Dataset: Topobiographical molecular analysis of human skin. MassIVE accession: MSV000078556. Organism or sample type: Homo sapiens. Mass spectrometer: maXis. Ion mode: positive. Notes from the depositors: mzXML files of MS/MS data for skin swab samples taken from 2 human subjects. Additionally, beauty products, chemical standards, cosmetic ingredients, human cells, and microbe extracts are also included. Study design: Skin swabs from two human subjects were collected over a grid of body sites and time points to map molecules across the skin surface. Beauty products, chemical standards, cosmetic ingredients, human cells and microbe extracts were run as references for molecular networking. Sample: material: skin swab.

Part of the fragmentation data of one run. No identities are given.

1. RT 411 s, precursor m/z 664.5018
M/Z       RA
184.0727  24
213.0619  28
241.1440  24
261.1156  26
308.6875  26
325.1981  61
348.6868  24
365.1391  100
642.9880  27
660.5161  30
661.3797  44
661.5207  38
662.4414  34
662.5014  33

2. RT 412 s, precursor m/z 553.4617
M/Z       RA
105.0813  12
133.0856  77
177.1150  38
183.2112  26
221.1401  24
265.1642  16
271.2658  30
315.2901  12
327.2007  21
353.2219  10
371.2278  100
372.2353  25
497.2340  14
551.3607  12

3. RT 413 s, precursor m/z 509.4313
M/Z       RA
133.0855  32
135.1052  11
177.1147  59
221.1381  14
239.1463  22
265.1779  12
271.2649  12
280.9244  10
283.1766  39
309.1917  10
311.1460  10
315.2892  15
327.2020  100
328.2039  10

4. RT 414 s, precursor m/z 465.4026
M/Z       RA
99.1155   7
133.0861  33
177.1123  31
183.2095  18
195.1232  10
210.9273  7
221.1341  7
239.1482  10
265.1650  10
271.2644  9
283.1762  100
284.1789  13
294.1326  8
315.2904  10

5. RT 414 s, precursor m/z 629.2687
M/Z       RA
106.0374  47
131.0891  47
134.1019  47
141.0980  47
164.0763  49
180.0650  45
261.1062  73
288.1012  45
293.2093  69
313.2701  45
337.1005  100
441.3031  49
594.4285  49
626.4409  59

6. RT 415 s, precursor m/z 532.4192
M/Z       RA
157.0957  47
211.1307  67
223.0909  53
271.2390  51
298.1871  49
303.2311  51
305.1800  49
330.2372  55
337.2123  49
414.2738  49
417.2525  47
451.2808  47
512.4108  65
529.3446  100

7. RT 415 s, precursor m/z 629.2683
M/Z       RA
111.0415  35
124.0807  42
163.0739  60
165.0817  51
261.1105  71
281.1678  37
311.2557  100
337.1081  46
338.1068  37
365.1325  47
372.1501  37
374.1242  37
427.3563  47
465.3582  65

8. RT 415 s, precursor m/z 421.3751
M/Z       RA
93.0686   6
133.0862  53
134.0893  9
177.1107  14
183.2088  10
195.1221  9
229.9492  6
239.1497  100
240.1526  7
251.0494  6
305.1487  6
315.2967  6
374.1357  5
419.2998  6

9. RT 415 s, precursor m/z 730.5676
M/Z       RA
109.1037  9
117.0928  10
133.0858  15
165.0511  9
175.1000  10
255.2316  100
256.2354  22
269.1701  10
351.9691  12
354.2144  10
401.2292  11
713.5031  24
714.5052  10
727.4476  13

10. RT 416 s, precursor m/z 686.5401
M/Z       RA
133.0855  8
134.0903  8
177.1127  10
221.1407  13
255.2310  100
256.2362  30
257.2380  7
265.1634  7
284.2164  7
309.1977  14
337.0998  10
656.4595  7
669.4827  26
670.4879  10

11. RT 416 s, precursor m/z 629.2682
M/Z       RA
95.0837   24
105.0315  35
135.1191  27
149.0331  25
163.0758  59
164.0780  58
230.1662  26
255.2274  42
261.1124  100
281.0511  26
337.1018  45
409.1273  29
575.4398  25
611.4982  34

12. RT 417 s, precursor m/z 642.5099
M/Z       RA
133.0854  8
177.1089  7
255.2320  100
256.2354  11
257.2435  6
299.2600  6
309.1942  5
310.1913  5
325.1992  5
337.1073  6
365.1297  5
459.2829  4
625.4539  16
626.4624  7

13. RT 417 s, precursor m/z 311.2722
M/Z       RA
97.0617   61
112.1167  61
121.1001  100
143.1054  61
149.1375  61
157.1280  85
159.1212  73
191.1751  61
196.0801  64
225.1058  94
248.9274  70
290.6816  64
307.9159  67
309.2746  67

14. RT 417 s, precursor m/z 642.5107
M/Z       RA
133.0837  8
177.1110  8
221.1385  4
255.2310  100
256.2351  18
299.2545  6
325.1989  11
337.1116  5
338.1076  4
365.1346  11
366.1390  9
625.4505  27
626.4545  6
627.4583  5

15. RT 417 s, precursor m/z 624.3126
M/Z       RA
105.0341  36
106.0353  7
163.0761  100
164.0776  26
199.1406  9
221.1173  25
255.2323  23
256.2361  9
337.1057  30
369.1337  15
427.1780  17
428.1763  9
620.4480  10
621.4484  9

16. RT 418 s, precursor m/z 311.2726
M/Z       RA
95.0876   46
107.0821  41
109.0953  41
179.1430  48
185.0480  61
191.1806  43
230.2176  44
256.1310  43
275.2711  44
275.6972  44
287.1502  52
293.2519  100
297.2813  44
309.2012  43

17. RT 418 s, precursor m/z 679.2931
M/Z       RA
107.0903  5
221.2091  4
278.6929  4
323.1971  5
325.2018  5
337.1042  48
338.1062  8
365.1365  100
366.1384  26
367.1465  4
583.4180  4
613.4048  4
624.4399  6
677.4723  7

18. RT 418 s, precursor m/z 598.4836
M/Z       RA
117.0691  6
175.1000  7
221.1315  6
255.2328  100
256.2354  22
265.1664  8
269.2484  6
346.1605  7
361.3030  7
387.3073  9
415.2560  7
581.4253  30
582.4316  17
596.4824  6

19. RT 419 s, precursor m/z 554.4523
M/Z       RA
133.0879  8
177.1119  6
255.2315  100
256.2354  20
257.2366  4
265.1676  5
282.1262  7
371.2234  5
493.3803  5
537.4006  33
538.4040  12
539.4067  6
546.3487  5
551.3752  5

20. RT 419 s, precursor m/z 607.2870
M/Z       RA
105.0339  48
131.0594  7
133.0862  6
149.0283  7
163.0749  100
164.0783  15
221.1147  12
285.1806  12
365.1358  10
367.1395  7
428.1911  7
604.4080  12
605.3911  9
605.4272  8

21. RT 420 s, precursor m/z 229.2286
M/Z       RA
95.0826   28
101.0608  36
103.0754  100
109.1013  41
117.0900  33
118.0932  29
123.1170  33
131.1035  69
145.1234  72
151.1107  25
159.1388  53
187.1676  35
191.1768  38
209.1967  46

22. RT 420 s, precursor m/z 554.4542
M/Z       RA
107.0862  7
177.1111  10
221.1401  10
255.2321  100
256.2393  11
257.2376  7
282.1247  10
283.1216  9
303.1924  8
371.2247  15
488.2972  8
511.9680  7
537.4014  29
538.4030  14

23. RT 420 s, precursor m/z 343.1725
M/Z       RA
105.0339  36
139.0133  5
163.0762  100
164.0781  11
165.0794  7
169.1245  4
177.0073  4
201.1474  7
208.1398  5
251.1660  5
263.2823  6
275.1232  6
301.1481  5
325.2665  7

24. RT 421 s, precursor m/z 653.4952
M/Z       RA
133.0876  5
309.1420  5
311.2527  4
337.1048  100
338.1089  28
339.1006  6
365.1353  10
437.9474  4
644.9449  7
645.4611  8
645.9438  4
647.4263  5
651.3629  5
651.4128  4

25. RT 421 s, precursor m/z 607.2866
M/Z       RA
91.0579   6
105.0333  46
147.1147  7
163.0760  100
164.0767  19
199.1351  6
209.1277  6
221.1159  17
245.1154  7
309.7015  6
411.2273  6
600.9420  8
601.3904  7
605.3666  8

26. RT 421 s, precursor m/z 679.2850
M/Z       RA
112.0852  6
121.0433  4
133.1000  7
189.1108  4
337.1024  45
338.1078  22
365.1369  100
365.6548  4
366.1411  29
367.1388  5
676.4863  5
676.8483  4
677.4349  6
677.4795  4

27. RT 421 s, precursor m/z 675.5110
M/Z       RA
163.0735  8
200.1492  5
337.1045  45
338.1086  5
343.1624  5
360.1858  7
365.1358  100
366.1391  13
405.2218  5
435.3362  5
631.4152  5
639.4407  5
672.5258  5
673.4114  6

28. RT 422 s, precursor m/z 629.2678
M/Z       RA
133.0851  40
163.0757  99
164.0762  53
177.1124  42
189.0260  31
221.1389  60
261.1115  100
337.1046  87
338.1086  38
349.7696  32
622.9410  58
623.4432  59
623.9413  45
625.4131  31

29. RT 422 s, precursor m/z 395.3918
M/Z       RA
105.0736  9
133.0868  19
145.1002  14
147.1146  12
159.1180  11
161.1308  9
173.1320  12
177.1136  12
195.1228  100
201.1662  10
227.2373  14
377.3266  67
378.3299  19
379.3286  11

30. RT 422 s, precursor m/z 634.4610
M/Z       RA
133.0883  17
177.1117  26
337.1003  38
338.1080  20
362.2220  11
363.2823  11
443.3492  12
619.4222  12
631.2429  45
631.4481  100
631.9520  86
632.2484  26
632.4515  52
632.9521  23

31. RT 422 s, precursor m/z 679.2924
M/Z       RA
141.1098  4
253.1519  4
337.1069  65
338.1057  12
365.1364  100
366.1404  28
395.3805  4
412.0783  5
493.3362  4
547.6634  4
631.3904  4
676.4912  5
677.3762  6
677.4692  6

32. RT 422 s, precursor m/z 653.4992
M/Z       RA
134.0950  6
311.2582  7
337.1043  100
338.1076  45
339.1097  8
354.0947  6
365.1352  37
366.1438  12
373.2864  7
533.8719  6
576.4087  6
611.3855  7
614.3902  7
651.3966  8

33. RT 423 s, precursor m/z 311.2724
M/Z       RA
123.0839  59
135.0406  81
146.0699  59
179.1830  69
186.0148  75
189.1408  63
205.1929  63
207.0969  100
244.1978  63
253.9338  59
293.6860  75
295.2247  59
309.1681  56

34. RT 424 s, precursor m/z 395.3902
M/Z       RA
119.0882  28
121.1001  25
133.0879  27
145.1005  75
147.1177  55
159.1169  75
165.1648  26
187.1516  26
195.1237  100
201.1683  30
241.1988  31
289.2869  26
377.3256  95
378.3272  34

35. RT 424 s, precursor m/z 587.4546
M/Z       RA
133.0841  51
141.1640  32
144.0798  32
164.1607  40
221.1383  33
227.1777  32
233.1347  32
333.1822  42
567.3745  35
578.9055  100
579.4144  83
579.5247  42
581.3835  36
581.8847  51

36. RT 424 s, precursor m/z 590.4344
M/Z       RA
311.2525  16
329.3147  12
516.8377  14
578.9060  33
579.4172  31
579.9144  15
581.8950  20
587.4214  80
587.8394  15
587.9268  100
587.9852  15
588.4282  21
588.8618  15
588.9282  17

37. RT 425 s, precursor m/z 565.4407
M/Z       RA
133.0874  33
177.1120  17
197.2315  12
366.1384  12
371.7778  10
375.1937  14
487.3586  12
522.3789  10
556.8970  100
557.3990  38
557.8951  19
559.3782  21
559.8712  29
562.3810  11

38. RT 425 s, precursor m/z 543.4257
M/Z       RA
124.0784  17
133.0862  23
329.3039  12
394.2962  11
436.7825  20
457.3134  12
498.4938  13
507.2771  11
534.8840  100
535.3861  40
535.8892  24
536.3947  15
537.3620  22
537.8687  19

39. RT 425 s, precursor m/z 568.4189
M/Z       RA
133.0851  16
365.1487  14
375.1988  12
483.7950  11
556.8965  32
557.3985  46
557.8997  13
558.4025  13
559.3626  14
560.3792  17
565.4078  66
565.9150  100
566.4107  36
566.9072  14

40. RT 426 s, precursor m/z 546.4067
M/Z       RA
102.0679  9
133.0859  15
199.1292  7
265.1653  11
337.1070  8
534.8833  40
535.3883  32
535.8796  12
537.3609  29
537.8671  23
543.3978  100
543.8991  86
544.3956  38
544.9028  17

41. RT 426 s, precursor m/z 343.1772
M/Z       RA
98.9788   4
105.0342  38
105.0711  5
106.0380  5
145.0862  6
161.1332  4
163.0747  100
164.0795  15
205.1642  4
221.1439  5
278.6927  5
282.2822  6
331.2348  5
341.2629  5

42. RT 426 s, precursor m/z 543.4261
M/Z       RA
133.0845  22
177.1139  17
241.2545  12
262.1961  10
279.2029  9
285.2861  10
534.8857  100
534.9471  9
535.3870  33
535.8879  24
536.3859  11
537.3655  33
537.8643  19
538.3655  9

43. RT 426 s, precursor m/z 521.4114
M/Z       RA
102.0673  8
124.0801  9
133.0852  18
177.1104  12
221.1389  9
254.1428  10
333.1920  9
415.2776  14
512.8713  100
513.3745  75
513.8752  16
515.3483  49
515.8523  25
516.3499  10

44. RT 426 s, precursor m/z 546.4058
M/Z       RA
221.1432  16
254.1446  16
337.1062  15
428.2540  15
436.7678  16
534.8870  52
535.3866  52
536.3820  17
537.3616  27
537.8565  15
543.3945  100
543.8980  67
544.4005  50
544.9004  15

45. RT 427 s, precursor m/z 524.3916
M/Z       RA
133.0861  21
177.1096  14
377.2139  15
417.2460  14
512.8702  49
513.3740  63
513.8741  22
515.3505  49
515.8517  22
516.3452  15
521.3846  100
521.8868  88
522.3848  52
522.8890  32

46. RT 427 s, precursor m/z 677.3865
M/Z       RA
143.1101  4
162.9124  4
163.0771  5
177.1686  4
188.1031  4
337.1053  81
338.1066  7
365.1355  100
366.1389  31
403.4424  5
545.8435  4
557.3999  13
558.4113  7
675.4588  5

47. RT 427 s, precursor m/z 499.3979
M/Z       RA
102.0645  7
133.0855  14
221.1345  9
243.1523  7
384.2274  10
392.7462  10
393.2398  6
490.8584  100
491.3599  54
491.8595  33
492.3635  13
493.3380  50
493.8389  19
494.3340  7

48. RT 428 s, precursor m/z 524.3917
M/Z       RA
124.0807  19
133.0878  16
333.1877  12
489.3526  14
512.8706  43
513.3702  51
513.8781  25
515.3483  35
515.8475  27
521.3221  11
521.3832  100
521.8858  71
522.3870  24
522.8825  13

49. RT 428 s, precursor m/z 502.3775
M/Z       RA
221.1362  12
352.2508  13
392.7511  14
395.2225  17
481.2653  10
490.8583  58
491.3596  68
491.8621  23
493.3367  96
493.8337  49
494.3383  30
499.3712  100
499.8734  66
500.3730  31

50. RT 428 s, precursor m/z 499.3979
M/Z       RA
133.0855  7
265.1702  6
295.6887  6
349.7722  5
384.2318  6
384.7455  5
392.7537  9
395.2275  6
490.8568  100
491.3608  55
491.8593  17
493.3344  35
493.8368  8
494.3385  5

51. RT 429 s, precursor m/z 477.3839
M/Z       RA
133.0862  15
177.1094  8
330.2418  5
362.2247  7
362.7214  7
373.2144  8
373.7115  6
460.3289  9
468.8439  100
469.3466  57
469.8490  13
470.3524  7
471.3223  46
471.8259  27

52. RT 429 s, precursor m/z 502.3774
M/Z       RA
133.0868  18
265.1825  14
331.1662  15
333.1977  15
384.2453  16
392.7504  18
490.8568  100
491.3580  74
491.8602  22
493.3350  80
493.8335  31
499.3693  97
499.8720  89
500.3680  36

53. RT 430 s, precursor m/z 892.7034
M/Z       RA
131.0731  48
133.0857  89
263.0887  25
265.1622  35
395.3595  26
427.2616  25
457.3052  26
795.5430  48
796.5519  31
797.5364  26
797.5679  41
875.6246  97
876.6309  100
889.5131  30

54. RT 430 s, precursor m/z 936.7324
M/Z       RA
104.0587  77
117.0712  81
149.0598  87
161.1333  74
167.0725  81
167.1136  81
233.1165  74
280.2317  77
431.2532  94
455.3122  74
756.0967  77
839.5598  97
920.6483  100
934.5909  81

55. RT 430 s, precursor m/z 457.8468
M/Z       RA
133.0861  26
221.1395  12
340.2049  18
351.2001  51
351.7004  16
438.3116  17
446.8332  100
447.3340  84
447.8325  40
449.3083  96
449.8135  74
450.3152  25
455.3492  24
455.8460  30

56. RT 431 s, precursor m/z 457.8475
M/Z       RA
133.0868  16
254.1411  16
340.2102  14
351.2058  18
377.2133  20
446.8313  67
447.3330  37
447.8329  27
449.3092  100
449.8110  50
450.3134  23
455.3455  33
455.8489  28
456.1870  16

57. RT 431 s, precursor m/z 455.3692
M/Z       RA
117.0885  12
124.0830  11
133.0876  9
179.0154  7
275.2288  7
327.7634  7
340.2114  11
348.7227  10
439.3480  7
446.8322  100
447.3345  21
447.8336  10
449.3080  45
449.8075  25

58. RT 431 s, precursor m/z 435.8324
M/Z       RA
133.0853  19
177.1120  17
265.1698  9
318.1948  12
329.1890  15
417.3365  20
418.3377  15
424.8163  30
425.3170  20
426.3214  12
427.2972  100
427.7974  31
428.2973  19
433.3269  10

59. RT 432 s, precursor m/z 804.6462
M/Z       RA
131.0704  18
133.0863  29
161.1191  12
177.1123  20
221.1366  19
265.1666  19
285.2807  23
309.1922  10
329.3051  18
353.2155  14
787.5778  100
788.5833  50
789.5822  16
802.5214  11

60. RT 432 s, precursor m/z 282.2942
M/Z       RA
95.0824   34
109.1016  24
111.1174  36
128.1053  46
135.1179  30
165.1621  27
184.1661  25
207.2143  26
212.1967  31
243.2333  31
247.2429  67
248.2505  25
265.2526  100
266.2576  28

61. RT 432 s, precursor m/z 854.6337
M/Z       RA
109.0995  49
112.0810  49
137.9815  61
192.1276  51
195.1793  51
255.1647  47
311.1907  51
510.3274  57
511.4104  47
850.5237  65
850.6334  100
851.6312  67
851.7186  55
852.6202  57

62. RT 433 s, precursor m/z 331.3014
M/Z       RA
95.0837   6
105.0330  27
106.0360  5
109.1025  9
139.1523  5
149.0591  100
150.0644  21
209.1189  5
239.2360  12
240.2412  4
282.1855  4
311.1924  6
313.2745  17
314.2795  10

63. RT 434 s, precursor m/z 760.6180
M/Z       RA
133.0859  33
134.0904  8
177.1118  26
221.1363  15
285.2774  12
309.1914  16
329.3036  18
417.3559  8
441.2686  9
449.3029  8
547.3359  12
743.5486  100
744.5563  30
745.5605  13

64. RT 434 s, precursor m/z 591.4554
M/Z       RA
109.1008  5
135.1151  4
147.1146  5
151.1474  4
163.1054  4
163.1504  4
393.3492  4
411.3630  100
412.3670  39
413.3712  8
427.3071  3
429.3705  9
431.3814  4
589.4193  4

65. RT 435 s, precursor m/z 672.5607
M/Z       RA
133.0847  20
177.1144  16
221.1373  7
222.1433  7
239.1536  7
265.1667  7
285.2796  13
329.3045  23
337.1062  10
459.2767  19
655.5007  100
656.5040  55
657.5018  16
658.5283  7

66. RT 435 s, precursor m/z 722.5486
M/Z       RA
109.0974  41
161.0677  41
337.1039  54
381.1141  100
382.1235  70
468.5676  48
509.3216  41
515.6680  48
580.5162  41
701.5298  51
712.9668  43
718.5552  97
719.5621  54
720.5666  67

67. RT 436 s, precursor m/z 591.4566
M/Z       RA
107.0450  7
150.1347  8
197.1312  8
261.1253  8
276.1497  7
293.1650  8
365.7116  8
369.2256  7
394.3611  9
411.3602  100
412.3667  15
429.3722  9
572.4142  8
583.0579  8

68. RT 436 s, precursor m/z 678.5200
M/Z       RA
177.1129  6
307.2658  5
337.1042  70
338.1067  15
339.1106  7
365.1360  100
366.1371  39
367.1409  5
465.3711  4
657.4976  9
658.5071  5
674.5305  14
675.5322  14
676.5270  6

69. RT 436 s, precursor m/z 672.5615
M/Z       RA
133.0865  12
177.1129  20
221.1387  11
265.1653  7
285.2797  18
309.1868  8
329.3054  12
330.3094  6
353.2146  6
459.2799  15
611.4758  4
655.4985  100
656.5021  32
657.5024  7

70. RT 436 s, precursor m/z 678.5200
M/Z       RA
283.2686  7
307.2608  6
337.1060  44
338.1055  11
365.1363  100
365.1963  4
366.1394  25
535.3012  4
657.5088  6
658.4991  6
674.5321  9
675.5275  12
676.4111  5
676.5220  6

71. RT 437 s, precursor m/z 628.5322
M/Z       RA
133.0849  25
177.1128  19
221.1387  11
265.1674  10
285.2762  13
286.2804  8
329.3039  15
330.3093  6
371.2314  6
415.2554  14
416.2613  6
611.4711  100
612.4750  39
613.4811  7

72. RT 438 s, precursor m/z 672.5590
M/Z       RA
117.0955  23
133.0871  15
177.1107  23
221.1413  22
285.2767  28
309.1907  25
343.1486  13
365.1347  16
459.2829  19
460.2827  13
462.3863  14
500.6005  14
655.4994  100
656.5004  55

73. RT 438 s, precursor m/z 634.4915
M/Z       RA
189.1189  44
311.1971  46
319.1813  52
337.0990  59
341.1946  48
365.1342  57
437.2359  52
454.2565  48
577.8318  69
614.4811  81
631.4147  76
631.5118  100
631.8745  50
632.4986  80

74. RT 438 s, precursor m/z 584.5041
M/Z       RA
133.0857  16
177.1111  12
221.1387  5
241.2513  5
265.1651  10
285.2787  19
286.2777  5
329.3045  15
371.2286  20
372.2272  5
479.3944  6
567.4464  100
568.4504  36
569.4596  8

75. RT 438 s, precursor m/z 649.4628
M/Z       RA
149.0671  5
167.0751  6
227.1628  5
234.0647  5
283.2695  7
307.1524  5
307.2617  11
337.1031  100
338.1113  9
338.1788  6
365.1378  7
509.3259  5
633.4495  7
634.4552  7

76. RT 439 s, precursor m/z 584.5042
M/Z       RA
133.0863  16
177.1131  17
221.1394  10
265.1634  6
283.1767  3
285.2787  16
286.2817  3
329.3049  14
371.2280  16
372.2290  4
479.3916  3
567.4468  100
568.4485  37
569.4533  8

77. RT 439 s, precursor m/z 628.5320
M/Z       RA
133.0870  17
175.0973  9
177.1118  14
197.2289  12
205.1444  9
221.1359  14
241.2483  11
265.1588  16
285.2785  17
286.2826  9
329.3086  9
415.2516  11
611.4747  100
612.4744  29

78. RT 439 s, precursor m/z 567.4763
M/Z       RA
117.0895  21
125.1327  22
127.1491  21
133.0858  98
177.1131  70
221.1378  54
241.2533  26
265.1619  25
269.2447  38
285.2784  79
327.2077  33
329.3030  100
371.2254  56
479.3910  28

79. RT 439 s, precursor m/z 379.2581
M/Z       RA
105.0335  6
129.0340  2
176.0598  2
177.0694  7
178.0751  3
203.0735  16
204.0806  18
205.0825  5
206.0893  2
232.0764  34
233.0780  7
250.0866  100
251.0890  18
252.0907  2

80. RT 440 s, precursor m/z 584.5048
M/Z       RA
117.0900  6
133.0863  14
177.1124  24
221.1415  9
285.2790  14
286.2809  5
295.1931  6
309.1922  13
329.3046  17
371.2278  15
567.4462  100
568.4470  30
569.4619  11
581.3663  5

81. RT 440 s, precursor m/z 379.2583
M/Z       RA
105.0343  5
176.0622  6
177.0685  7
178.0739  5
179.0785  3
195.0799  3
203.0737  12
204.0807  24
205.0832  6
232.0759  31
233.0800  7
250.0860  100
251.0909  22
252.0930  3

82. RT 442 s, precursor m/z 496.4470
M/Z       RA
133.0857  18
177.1120  16
178.1162  3
197.2258  3
221.1373  4
265.1631  3
283.1755  18
284.1778  3
285.2776  11
329.3058  7
330.3088  3
479.3948  100
480.3971  33
481.4011  5

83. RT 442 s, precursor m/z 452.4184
M/Z       RA
133.0863  14
134.0907  3
151.0961  4
177.1113  9
197.2264  3
221.1359  3
239.1493  33
240.1535  5
285.2801  10
286.2819  3
329.3041  5
435.3676  100
436.3704  21
437.3757  5

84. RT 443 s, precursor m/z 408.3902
M/Z       RA
111.1158  1
127.1483  1
133.0858  13
155.1797  2
177.1125  6
195.1228  31
196.1244  3
197.2283  4
241.2527  1
285.2790  6
329.3058  2
391.3413  100
392.3466  23
393.3464  3

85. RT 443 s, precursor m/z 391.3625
M/Z       RA
92.0566   8
127.1465  13
133.0858  52
151.0971  22
155.1813  8
177.1135  22
195.1214  100
197.2259  14
241.2510  12
285.2847  8
303.2888  14
319.3377  8
347.3189  8
372.3112  9

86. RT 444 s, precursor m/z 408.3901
M/Z       RA
107.0697  4
133.0853  19
151.0972  5
177.1132  7
195.1234  42
196.1247  5
197.2255  5
285.2779  9
286.2850  3
307.2430  3
347.3163  3
387.2470  3
391.3425  100
392.3444  25

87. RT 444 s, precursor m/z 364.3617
M/Z       RA
107.0693  5
113.1325  4
127.1460  8
133.0854  22
151.0968  100
152.1017  13
163.0757  5
202.8670  4
241.2510  4
243.1002  9
285.2800  14
347.3162  77
348.3192  20
349.3290  5

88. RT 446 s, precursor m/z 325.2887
M/Z       RA
102.9059  71
151.9919  82
157.1206  74
197.9976  62
235.1367  59
245.1402  82
245.8785  59
264.2317  59
285.2788  100
289.2971  62
311.2885  62

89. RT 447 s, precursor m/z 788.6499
M/Z       RA
159.1507  33
173.1548  86
176.1321  30
231.1995  100
233.1726  31
249.1817  31
257.1152  28
309.2292  34
460.2769  28
461.2670  28
490.0738  31
771.5793  35
778.9388  34
785.9907  29

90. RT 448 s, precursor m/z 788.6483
M/Z       RA
107.0636  46
117.0928  48
157.1006  60
231.1938  100
257.1120  50
337.1035  79
347.1553  50
451.3038  71
525.3843  52
574.8298  58
602.3854  50
602.4196  48
771.5831  56
772.5943  54

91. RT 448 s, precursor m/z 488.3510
M/Z       RA
112.0810  8
127.0729  8
169.0935  10
188.0978  9
195.1228  21
219.1323  8
230.1483  9
269.1714  9
279.2044  8
373.2096  9
391.3416  100
392.3467  17
408.3655  19
467.2689  11
